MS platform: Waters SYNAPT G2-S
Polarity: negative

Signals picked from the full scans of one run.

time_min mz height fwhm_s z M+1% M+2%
4.18 186.930 1.9e2 10 - - -
4.18 240.906 1.8e2 13 - - -
4.20 158.979 1.5e2 33 - - -
4.24 316.946 2.5e2 10 - - -
4.30 191.020 1.5e2 37 - - -
4.36 283.262 2.3e2 7 - - -
4.36 440.886 9.5e1 5 - - -
4.38 162.893 1.3e2 17 - - -
4.38 413.220 9.6e1 10 - - -
4.40 372.899 1.5e2 11 - - -
4.40 297.242 1.4e2 20 - - -
4.40 277.003 9.0e1 12 - - -
4.43 343.915 2.2e2 17 - - -
4.43 176.960 2.1e2 8 - - -
4.43 291.884 2.1e2 18 - - -
4.43 144.045 1.9e2 10 - - -
4.43 541.026 1.4e2 24 - - -
4.43 129.056 1.4e2 22 - - -
4.44 180.973 3.1e2 36 - - -
4.44 135.971 1.1e2 8 - - -
4.44 187.006 9.3e1 12 - - -
4.44 209.081 8.8e1 10 - - -
4.46 206.971 2.7e2 8 - - -
4.46 178.948 2.2e2 10 - - -
4.46 143.935 1.4e2 26 - - -
4.46 166.924 1.2e2 7 - - -
4.48 254.916 1.4e2 13 - - -
4.50 206.974 1.6e2 9 - - -
4.51 268.870 1.2e2 9 - - -
4.53 218.981 2.5e2 14 - - -
4.53 117.935 1.1e2 11 - - -
4.58 161.926 2.6e2 5 - - -
4.58 316.945 2.2e2 14 - - -
4.58 157.013 2.0e2 9 - - -
4.61 111.009 1.6e2 18 - - -
4.63 178.051 3.0e2 39 - - -
4.66 280.973 1.7e2 20 - - -
4.68 134.048 2.7e2 20 - - -
4.68 129.975 1.7e2 5 - - -
4.68 365.883 1.5e2 13 - - -
4.71 149.907 7.5e1 6 - - -
4.73 440.888 1.7e2 20 - - -
4.75 297.244 1.2e2 9 - - -
4.76 195.913 3.1e2 9 - - -
4.76 191.019 1.4e2 9 - - -
4.79 385.189 9.2e1 19 - - -
4.81 240.909 1.6e2 17 - - -
4.83 102.948 1.7e2 13 - - -
4.84 163.942 1.8e2 14 - - -
4.86 144.045 1.6e2 14 - - -
4.88 210.950 1.3e2 18 - - -
4.88 209.080 9.3e1 10 - - -
4.90 248.901 1.3e2 7 - - -
4.90 184.095 1.1e2 9 - - -
4.91 129.056 2.0e2 5 - - -
4.91 316.945 1.6e2 21 - - -
4.91 167.918 1.0e2 8 - - -
4.93 259.995 1.6e2 23 - - -
4.93 186.929 1.4e2 10 - - -
4.95 289.884 2.0e2 25 - - -
4.98 143.936 9.3e1 10 - - -
5.01 153.017 2.0e2 5 - - -
5.03 378.916 2.5e2 11 - - -
5.03 102.971 1.8e2 19 - - -
5.03 343.915 1.3e2 8 - - -
5.03 446.906 9.8e1 7 - - -
5.04 218.982 2.1e2 28 - - -
5.04 200.881 1.3e2 49 - - -
5.04 297.242 1.2e2 13 - - -
5.06 166.924 1.2e2 17 - - -
5.08 631.178 1.9e2 45 - - -
5.13 446.901 2.0e2 8 - - -
5.13 157.012 8.8e1 10 - - -
5.16 291.882 2.1e2 13 - - -
5.16 248.901 1.5e2 6 - - -
5.16 297.899 7.3e1 8 - - -
5.21 144.045 1.6e2 10 - - -
5.21 333.004 1.0e2 10 - - -
5.23 175.959 2.6e2 14 - - -
5.23 240.906 1.3e2 8 - - -
5.24 117.929 1.7e2 18 - - -
5.24 384.935 9.2e1 11 - - -
5.26 365.884 2.0e2 27 - - -
5.28 150.916 1.7e2 16 - - -
5.31 325.184 1.9e2 7 - - -
5.34 178.978 2.0e2 15 - - -
5.34 171.102 1.9e2 20 - - -
5.34 248.900 1.7e2 9 - - -
5.34 156.896 1.1e2 11 - - -
5.39 243.879 1.9e2 86 - - -
5.39 316.946 1.5e2 8 - - -
5.39 297.243 1.4e2 8 - - -
5.41 289.884 2.6e2 27 - - -
5.43 206.972 1.6e2 17 - - -
5.44 218.982 1.7e2 24 - - -
5.46 201.112 1.3e2 26 - - -
5.48 134.047 2.6e2 31 - - -
5.48 291.882 1.9e2 19 - - -
5.48 191.018 1.2e2 8 - - -
5.50 180.913 3.0e2 16 - - -
5.50 144.046 2.4e2 9 - - -
5.50 184.098 2.0e2 7 - - -
5.50 413.222 1.2e2 9 - - -
5.52 378.919 2.9e2 8 - - -
5.54 631.181 1.3e2 10 - - -
5.54 120.938 1.1e2 30 - - -
5.54 200.881 1.1e2 25 - - -
5.56 310.930 3.0e2 7 - - -
5.58 166.911 1.2e2 17 - - -
5.63 172.098 2.7e2 6 - - -
5.64 151.923 3.1e2 21 - - -
5.68 321.044 1.6e2 10 - - -
5.68 440.886 1.4e2 28 - - -
5.68 259.996 1.2e2 15 - - -
5.71 163.941 2.0e2 38 - - -
5.72 320.886 1.6e2 14 - - -
5.72 631.176 1.2e2 7 - - -
5.74 102.971 2.2e2 12 - - -
5.74 295.130 1.4e2 14 - - -
5.79 471.082 7.6e1 14 - - -
5.81 349.000 1.6e2 11 - - -
5.83 248.960 3.1e2 34 - - -
5.83 158.082 1.9e2 7 - - -
5.83 218.981 1.5e2 20 - - -
5.83 173.082 1.2e2 19 - - -
5.84 121.030 3.0e2 58 - - -
5.86 178.949 1.9e2 42 - - -
5.89 175.960 2.9e2 18 - - -
5.89 631.183 1.7e2 8 - - -
5.89 273.061 1.6e2 16 - - -
5.89 127.014 1.2e2 9 - - -
5.91 118.966 1.5e2 25 - - -
5.92 206.973 2.4e2 36 - - -
5.92 422.980 1.6e2 11 - - -
5.94 333.007 2.2e2 14 - - -
5.94 125.097 1.7e2 11 - - -
5.94 191.019 1.6e2 23 - - -
5.96 280.973 2.7e2 38 - - -
5.96 316.947 2.7e2 9 - - -
5.96 102.972 1.7e2 10 - - -
5.96 215.002 1.7e2 6 - - -
5.96 541.026 1.7e2 16 - - -
5.98 209.079 2.8e2 9 - - -
5.98 184.099 1.9e2 10 - - -
5.98 313.060 1.6e2 9 - - -
5.99 207.994 2.2e2 5 - - -
5.99 102.948 2.0e2 11 - - -
6.01 378.916 3.2e2 13 - - -
6.44 909.637 3.2e2 8 - - -
6.44 602.186 3.2e2 7 - - -
6.47 441.917 2.3e2 10 - - -
6.51 296.616 2.2e2 22 - - -
6.58 439.186 2.9e2 12 - - -
6.58 690.625 1.9e2 11 - - -
6.67 320.036 2.0e2 9 - - -
6.67 146.938 2.0e2 29 - - -
6.67 486.088 1.8e2 10 - - -
6.69 215.000 2.6e2 8 - - -
6.69 438.963 2.6e2 11 - - -
6.69 450.529 2.5e2 10 - - -
6.69 439.156 2.4e2 5 - - -
6.71 450.694 2.2e2 6 - - -
6.71 440.225 2.1e2 12 - - -
6.72 438.672 1.8e2 15 3 125 -
6.74 450.249 1.9e2 9 - - -
6.74 454.572 1.8e2 11 - - -
6.74 909.622 1.5e2 8 - - -
6.76 438.812 3.2e2 17 - - -
6.76 349.000 1.9e2 16 - - -
6.78 438.855 2.9e2 10 - - -
6.78 172.099 1.9e2 5 - - -
6.81 117.929 1.8e2 9 - - -
6.82 184.098 2.3e2 9 - - -
6.82 912.580 1.8e2 11 - - -
6.84 450.506 2.2e2 16 - - -
6.87 248.960 2.0e2 9 - - -
6.89 255.232 3.1e2 52 - - -
6.91 438.974 2.7e2 7 - - -
6.91 602.187 2.6e2 19 - - -
6.93 102.957 1.9e2 21 - - -
6.94 251.128 3.2e2 4 - - -
6.94 231.015 1.6e2 11 - - -
6.94 435.070 1.4e2 9 - - -
6.96 438.931 3.0e2 11 - - -
6.96 320.036 2.3e2 26 - - -
6.96 510.206 2.2e2 13 - - -
6.99 378.008 1.7e2 13 - - -
6.99 378.914 1.5e2 6 - - -
7.01 429.025 1.7e2 7 - - -
7.02 450.383 1.9e2 8 - - -
7.04 479.963 2.4e2 7 - - -
7.06 199.134 1.7e2 10 - - -
7.09 296.617 2.8e2 21 - - -
7.09 218.983 1.7e2 13 - - -
7.13 213.976 2.2e2 13 - - -
7.14 280.974 1.7e2 37 - - -
7.19 957.450 1.7e2 9 - - -
7.21 158.082 2.2e2 17 - - -
7.21 378.917 2.1e2 8 - - -
7.21 235.925 1.7e2 16 - - -
7.21 310.932 1.2e2 10 - - -
7.24 440.956 1.8e2 9 - - -
7.26 304.915 2.9e2 9 - - -
7.26 349.001 2.5e2 5 - - -
7.26 173.999 2.3e2 10 - - -
7.26 374.166 1.2e2 8 - - -
7.27 199.006 1.9e2 9 - - -
7.27 471.083 1.5e2 4 - - -
7.29 251.128 2.4e2 18 - - -
7.29 297.117 1.8e2 7 - - -
7.31 412.977 2.4e2 9 - - -
7.33 439.155 2.3e2 12 - - -
7.35 215.991 3.0e2 8 - - -
7.37 602.184 2.6e2 34 - - -
7.37 194.906 2.6e2 8 - - -
7.37 178.965 1.7e2 10 - - -
7.39 215.001 3.0e2 18 - - -
7.39 791.375 2.7e2 8 - - -
7.42 333.006 2.5e2 20 - - -
7.42 296.616 2.4e2 20 - - -
7.42 158.083 2.2e2 25 - - -
7.44 955.427 2.6e2 9 - - -
7.44 522.048 1.8e2 10 - - -
7.44 175.960 1.8e2 9 - - -
7.46 178.949 1.8e2 5 - - -
7.46 337.038 1.7e2 14 - - -
7.47 207.139 2.8e2 7 - - -
7.49 242.943 3.0e2 21 - - -
7.49 337.202 1.3e2 9 - - -
7.51 401.034 2.2e2 16 - - -
7.51 429.030 1.6e2 18 - - -
7.54 316.946 2.6e2 29 - - -
7.54 476.042 2.1e2 27 - - -
7.54 400.999 1.4e2 10 - - -
7.55 241.144 2.9e2 9 - - -
7.57 353.198 2.6e2 25 - - -
7.59 201.112 2.2e2 14 - - -
7.59 199.007 2.2e2 13 - - -
7.61 510.208 1.4e2 10 - - -
7.61 118.926 1.2e2 9 - - -
7.62 777.367 2.4e2 12 - - -
7.62 219.072 1.9e2 13 - - -
7.64 171.946 1.8e2 20 - - -
7.67 412.979 1.8e2 11 - - -
7.69 209.082 2.8e2 11 - - -
7.69 215.991 2.3e2 13 - - -
7.69 458.084 1.7e2 7 - - -
7.69 269.043 1.6e2 9 - - -
7.69 409.142 1.5e2 8 - - -
7.72 296.617 2.4e2 16 - - -
7.72 433.130 2.1e2 29 - - -
7.72 310.930 1.8e2 20 - - -
7.72 437.175 1.3e2 7 - - -
7.75 571.310 3.2e2 4 - - -
7.75 469.162 2.9e2 17 - - -
7.75 178.948 1.6e2 14 - - -
7.75 313.061 1.4e2 16 - - -
7.77 322.045 2.4e2 10 - - -
7.77 134.047 2.2e2 30 - - -
7.77 192.929 1.8e2 23 - - -
7.77 400.996 1.7e2 13 - - -
7.79 301.157 2.3e2 11 - - -
7.79 213.015 1.7e2 17 - - -
7.79 205.978 1.4e2 11 - - -
7.81 975.412 2.3e2 11 - - -
7.81 571.287 1.7e2 13 - - -
7.81 100.934 1.5e2 11 - - -
7.81 259.996 1.4e2 19 - - -
7.82 320.034 3.0e2 27 - - -
7.82 160.018 2.8e2 16 - - -
7.82 325.182 2.8e2 26 - - -
7.82 117.929 2.6e2 19 - - -
7.82 500.215 2.2e2 19 - - -
7.82 242.081 1.9e2 5 - - -
7.82 114.934 1.5e2 20 - - -
7.82 297.151 1.3e2 15 - - -
7.84 345.156 2.4e2 13 - - -
7.86 215.001 2.7e2 12 - - -
7.86 355.156 2.5e2 22 - - -
7.87 299.259 1.7e2 10 - - -
7.90 316.947 2.4e2 20 - - -
7.90 157.011 2.1e2 34 - - -
7.90 191.019 1.4e2 12 - - -
7.90 796.401 1.3e2 8 - - -
7.90 266.149 1.2e2 6 - - -
7.90 434.131 1.0e2 10 - - -
7.92 438.977 9.3e1 11 - - -
7.94 792.393 2.8e2 8 - - -
7.95 280.973 1.8e2 18 - - -
7.97 341.003 3.0e2 11 - - -
7.97 213.975 2.0e2 24 - - -
7.97 177.903 1.2e2 8 - - -
7.99 375.167 1.5e2 8 - - -
8.01 144.045 1.5e2 11 - - -
8.02 307.186 1.7e2 8 - - -
8.02 253.051 1.4e2 11 - - -
8.06 400.996 2.2e2 11 - - -
8.06 283.097 1.0e2 10 - - -
8.09 172.096 2.9e2 8 - - -
8.09 673.391 1.8e2 12 - - -
8.10 813.364 1.8e2 31 - - -
8.10 327.162 1.1e2 8 - - -
8.14 375.161 2.0e2 22 - - -
8.15 953.411 2.6e2 4 - - -
8.15 795.391 2.6e2 11 - - -
8.15 447.133 2.2e2 15 - - -
8.15 381.226 1.9e2 11 - - -
8.15 213.013 1.3e2 11 - - -
8.17 955.429 3.1e2 7 - - -
8.17 320.033 1.7e2 19 - - -
8.19 778.366 2.2e2 10 - - -
8.19 975.409 1.8e2 8 - - -
8.19 279.124 1.0e2 7 - - -
8.21 378.008 2.5e2 10 - - -
8.21 269.210 2.5e2 3 - - -
8.21 158.082 1.7e2 27 - - -
8.21 339.195 1.3e2 6 - - -
8.21 321.206 1.2e2 6 - - -
8.22 249.084 2.3e2 17 - - -
8.22 173.997 1.7e2 18 - - -
8.22 264.935 1.4e2 14 - - -
8.22 134.894 1.2e2 11 - - -
8.24 396.889 2.1e2 13 - - -
8.24 168.989 1.2e2 10 - - -
8.27 631.383 1.9e2 26 - - -
8.27 192.928 1.7e2 52 - - -
8.27 467.191 1.5e2 14 - - -
8.27 201.113 1.4e2 19 - - -
8.32 223.100 1.7e2 16 - - -
8.32 375.172 1.7e2 8 - - -
8.34 954.443 2.3e2 10 - - -
8.34 500.176 1.4e2 6 - - -
8.37 500.223 1.9e2 9 - - -
8.37 199.008 1.4e2 7 - - -
8.39 184.098 3.2e2 10 - - -
8.39 375.166 2.5e2 13 - - -
8.39 146.964 2.3e2 24 - - -
8.39 134.047 2.0e2 52 - - -
8.39 196.984 1.3e2 19 - - -
8.41 411.138 2.0e2 24 - - -
8.41 316.949 1.6e2 8 - - -
8.42 146.938 1.7e2 29 - - -
8.42 807.374 1.3e2 8 - - -
8.42 384.932 1.3e2 19 - - -
8.42 294.182 1.1e2 6 - - -
8.45 458.085 2.7e2 16 - - -
8.45 809.391 2.6e2 14 1 69 -
8.45 955.433 2.4e2 8 1 52 -
8.45 128.929 1.9e2 14 - - -
8.45 500.219 1.7e2 16 - - -
8.45 473.089 1.7e2 18 - - -
8.45 187.942 1.3e2 12 - - -
8.47 134.895 1.5e2 6 - - -
8.49 412.138 1.8e2 12 - - -
8.49 349.001 1.3e2 6 - - -
8.49 416.315 1.2e2 9 - - -
8.50 199.007 1.7e2 5 - - -
8.52 339.198 2.7e2 25 - - -
8.52 777.357 2.5e2 34 - - -
8.52 390.998 1.7e2 11 - - -
8.54 499.175 2.4e2 15 - - -
8.54 715.439 1.9e2 9 - - -
8.55 975.415 1.4e2 9 - - -
8.57 375.164 2.9e2 5 - - -
8.57 325.236 1.7e2 6 - - -
8.59 499.167 2.0e2 9 - - -
8.59 104.954 1.1e2 6 - - -
8.61 333.006 3.1e2 36 - - -
8.61 377.269 2.9e2 17 - - -
8.63 339.161 2.1e2 20 - - -
8.65 249.084 1.1e2 8 - - -
8.67 777.353 2.2e2 7 - - -
8.67 401.253 2.1e2 7 - - -
8.70 144.045 1.7e2 23 - - -
8.72 177.903 2.1e2 51 - - -
8.72 831.346 1.8e2 16 - - -
8.74 353.198 3.1e2 30 - - -
8.74 631.382 2.0e2 5 - - -
8.75 809.387 2.5e2 24 - - -
8.79 269.045 2.3e2 12 - - -
8.79 954.433 2.1e2 18 - - -
8.82 955.451 2.0e2 6 - - -
8.83 204.125 2.3e2 12 - - -
8.85 337.203 3.1e2 30 - - -
8.85 134.049 2.4e2 12 - - -
8.85 283.229 2.0e2 15 - - -
8.87 297.116 1.8e2 13 - - -
8.87 209.081 1.7e2 7 - - -
8.89 137.024 1.3e2 6 - - -
8.90 207.993 2.2e2 13 - - -
8.90 457.085 1.4e2 19 - - -
8.90 365.230 1.3e2 10 - - -
8.94 383.218 2.8e2 14 - - -
8.95 369.141 3.1e2 8 - - -
8.95 190.929 1.6e2 21 - - -
8.97 127.957 1.7e2 18 - - -
9.00 815.369 2.4e2 11 1 63 -
9.00 434.240 1.9e2 11 - - -
9.02 311.168 2.1e2 12 - - -
9.02 159.894 1.2e2 10 - - -
